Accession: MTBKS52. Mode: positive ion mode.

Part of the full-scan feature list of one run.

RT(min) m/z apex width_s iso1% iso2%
14.21 183.970 1.1e1 4 - -
14.21 101.514 1.2e1 4 - -
14.21 291.124 8.1e0 6 - -
14.22 511.735 1.2e1 4 - -
14.22 564.530 7.1e0 5 - -
14.22 338.346 7.1e0 6 - -
14.23 186.989 3.0e1 19 - -
14.23 291.625 2.1e1 5 - -
14.23 608.629 9.1e0 3 - -
14.24 142.995 2.1e1 9 - -
14.24 102.132 1.1e1 4 - -
14.25 114.016 7.1e0 4 - -
14.26 143.969 4.7e1 14 - -
14.26 102.092 9.1e0 11 - -
14.27 1021.515 8.1e0 6 - -
14.28 243.893 4.9e1 13 - -
14.28 634.637 9.1e0 5 - -
14.29 570.473 2.1e1 6 - -
14.29 239.250 1.0e1 6 - -
14.29 580.591 1.0e1 6 - -
14.29 643.153 8.1e0 4 - -
14.29 225.005 7.9e0 5 - -
14.30 304.989 2.0e1 5 - -
14.30 182.194 1.0e1 5 - -
14.30 511.226 1.0e1 3 - -
14.32 468.306 1.9e1 3 - -
14.32 101.019 9.1e0 6 - -
14.32 101.510 1.4e1 8 - -
14.32 685.132 1.2e1 4 - -
14.32 582.619 1.1e1 3 - -
14.33 141.000 4.5e1 19 - -
14.33 241.894 1.2e1 5 - -
14.33 592.596 9.1e0 4 - -
14.34 145.963 2.6e1 17 - -
14.34 606.599 1.3e1 4 - -
14.35 512.743 9.1e0 6 - -
14.36 143.966 5.6e1 10 - -
14.36 967.574 2.4e1 10 - -
14.36 417.251 1.9e1 9 - -
14.36 1023.477 1.6e1 8 - -
